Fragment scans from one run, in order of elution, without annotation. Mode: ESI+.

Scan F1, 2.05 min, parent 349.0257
M/Z	INTENSITY
119.1383	0.03
205.0551	0.04
238.0108	0.04
261.0270	0.06
263.0423	0.16
277.0580	0.05
279.0383	0.12
280.0031	0.26
281.0537	0.06
282.0190	0.06
289.0576	0.28
303.0361	0.21
305.0147	0.04
306.0062	0.07
316.0453	0.06
321.0264	0.37
323.0472	0.07
331.0154	0.06
333.0599	0.04
349.0252	1.00

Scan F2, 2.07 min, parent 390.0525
M/Z	INTENSITY
263.0422	0.05
280.0043	0.05
289.0573	0.07
303.0409	0.07
321.0277	0.13
349.0254	0.60
367.0359	1.00

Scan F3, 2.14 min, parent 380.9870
M/Z	INTENSITY
100.0216	0.13
262.9955	0.30
265.9415	0.23
276.9924	0.03
279.9370	0.04
295.0040	0.57
297.9497	0.14
303.9387	0.13
319.9570	0.11
321.9503	0.03
334.9792	0.15
352.9904	0.08
380.9867	1.00

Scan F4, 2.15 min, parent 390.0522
M/Z	INTENSITY
280.0035	0.05
289.0578	0.07
303.0410	0.07
321.0273	0.12
349.0253	0.58
367.0359	1.00

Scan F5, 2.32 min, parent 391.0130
M/Z	INTENSITY
149.0235	0.04
290.0605	0.01
304.0416	0.01
322.0293	0.03
349.0255	0.02
350.0284	0.11
367.0364	0.03
368.0388	0.18
391.0135	1.00

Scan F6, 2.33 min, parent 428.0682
M/Z	INTENSITY
321.0277	0.04
349.0254	0.50
367.0360	1.00
369.0315	0.18

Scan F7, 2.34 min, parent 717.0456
M/Z	INTENSITY
289.0579	0.06
303.0420	0.06
321.0274	0.11
349.0254	0.56
367.0361	1.00
717.0505	0.09

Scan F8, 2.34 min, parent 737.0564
M/Z	INTENSITY
321.0267	0.06
349.0254	0.54
367.0361	1.00
369.0316	0.07
717.0498	0.14

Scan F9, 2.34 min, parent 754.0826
M/Z	INTENSITY
321.0275	0.05
349.0256	0.49
367.0362	1.00
369.0320	0.16
717.0504	0.24

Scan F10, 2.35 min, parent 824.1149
M/Z	INTENSITY
88.0755	0.09
100.0214	0.05
128.0527	0.47
146.0272	0.28
176.0706	0.09
189.0689	0.22
206.0275	0.08
208.0433	0.10
321.0323	0.13
325.0668	0.09
349.0251	0.56
367.0359	1.00
383.9935	0.05
391.0121	0.14
397.0583	0.16
441.0509	0.33
486.0726	0.13
516.0332	0.04
613.1162	0.12
824.1127	0.09

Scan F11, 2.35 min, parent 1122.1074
M/Z	INTENSITY
349.0252	0.50
367.0360	1.00
369.0323	0.09
717.0487	0.43

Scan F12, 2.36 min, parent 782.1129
M/Z	INTENSITY
349.0255	0.47
367.0361	1.00
369.0317	0.87
414.0878	0.16

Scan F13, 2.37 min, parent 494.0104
M/Z	INTENSITY
91.9144	0.04
349.0244	0.20
367.0352	0.21
452.9883	0.04
470.9948	0.48
489.0042	1.00

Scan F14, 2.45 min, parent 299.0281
M/Z	INTENSITY
90.0371	0.12
102.0371	0.36
121.0285	0.19
128.0527	0.19
145.0794	0.66
146.0601	0.04
162.0404	0.05
174.0549	0.23
176.0706	0.15
206.0269	0.13
265.1002	0.47
299.0279	1.00

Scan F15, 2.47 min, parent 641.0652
M/Z	INTENSITY
219.9885	1.00
277.0458	0.34
321.0358	0.77

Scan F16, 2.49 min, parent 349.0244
M/Z	INTENSITY
111.9819	0.02
238.0107	0.02
261.0274	0.04
263.0424	0.14
263.9796	0.02
277.0246	0.03
277.0581	0.09
279.0380	0.09
280.0034	0.13
281.0511	0.03
282.0194	0.09
283.9976	0.04
289.0580	0.29
303.0402	0.19
305.0142	0.04
306.0061	0.11
308.8096	0.02
316.0450	0.04
321.0276	0.34
323.0463	0.09
331.0148	0.09
334.0006	0.02
349.0254	1.00

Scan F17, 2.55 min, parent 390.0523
M/Z	INTENSITY
280.0039	0.05
289.0581	0.08
303.0381	0.06
321.0325	0.12
349.0255	0.64
367.0362	1.00

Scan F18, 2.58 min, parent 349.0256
M/Z	INTENSITY
83.0752	0.02
89.0596	0.03
100.0215	0.23
206.0285	0.04
236.0327	0.05
255.7517	0.03
263.0435	0.12
277.0576	0.05
279.0381	0.06
280.0037	0.17
282.0199	0.05
289.0576	0.24
303.0373	0.17
305.0403	0.11
312.0802	0.03
321.0276	0.33
323.0467	0.05
331.0192	0.05
349.0260	1.00

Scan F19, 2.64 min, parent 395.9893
M/Z	INTENSITY
289.0086	1.00
307.0190	0.11
320.9984	0.09
333.9886	0.53
350.0287	0.14
368.0392	0.39

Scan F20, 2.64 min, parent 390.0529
M/Z	INTENSITY
289.0585	0.08
303.0365	0.08
321.0292	0.11
349.0255	0.59
367.0360	1.00

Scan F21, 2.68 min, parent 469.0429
M/Z	INTENSITY
289.0088	0.99
293.0036	0.07
294.9405	0.06
300.0012	0.08
307.0195	0.17
320.9984	0.14
333.9886	1.00
351.9997	0.10
377.9789	0.19
395.9890	0.24

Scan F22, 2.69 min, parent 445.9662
M/Z	INTENSITY
168.0089	1.00
231.9429	0.24
299.9377	0.06
445.9655	0.14

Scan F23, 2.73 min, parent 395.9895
M/Z	INTENSITY
289.0089	1.00
293.0036	0.07
301.0093	0.06
307.0201	0.15
320.9987	0.13
333.9885	0.53
350.0280	0.07
368.0394	0.17

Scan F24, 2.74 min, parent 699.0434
M/Z	INTENSITY
168.0090	0.48
390.9610	0.28
400.9690	0.21
492.0078	1.00

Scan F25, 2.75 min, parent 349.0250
M/Z	INTENSITY
87.0599	0.02
94.0650	0.05
156.0045	0.03
238.0125	0.04
250.9273	0.03
263.0420	0.13
265.9917	0.03
266.0432	0.05
277.0587	0.05
279.0356	0.09
280.0043	0.15
282.0206	0.11
289.0585	0.24
303.0140	0.05
303.0378	0.15
306.0067	0.10
321.0262	0.30
323.0451	0.05
331.0168	0.04
349.0255	1.00

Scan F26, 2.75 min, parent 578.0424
M/Z	INTENSITY
83.0765	0.03
127.9333	0.03
150.0360	0.03
168.0089	0.04
284.2745	0.03
371.0034	0.04
389.0155	0.03
398.3131	0.03
407.4483	0.03
476.9936	0.13
490.0439	0.14
578.0423	1.00

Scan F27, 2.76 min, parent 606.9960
M/Z	INTENSITY
168.0089	0.23
200.0138	0.22
229.0167	0.47
400.9685	1.00
606.9959	0.05

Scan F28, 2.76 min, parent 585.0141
M/Z	INTENSITY
206.0268	0.05
274.9932	0.05
277.9381	0.07
289.0088	0.73
293.0039	0.09
294.9408	0.07
295.9490	0.06
298.9931	0.06
300.0003	0.05
301.0085	0.09
307.0192	0.11
320.9989	0.09
333.9888	0.52
378.9866	1.00

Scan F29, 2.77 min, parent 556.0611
M/Z	INTENSITY
289.0573	0.06
303.0364	0.05
321.0269	0.11
349.0256	0.60
367.0360	1.00
556.0621	0.05

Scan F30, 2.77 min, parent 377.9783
M/Z	INTENSITY
289.0088	1.00
301.0084	0.05
307.0192	0.15
320.9989	0.12
333.9889	0.17

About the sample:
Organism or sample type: Pseudomonas
Instrument: Q Exactive
Fraction: 7
Dataset: Fractions Pseudomonas
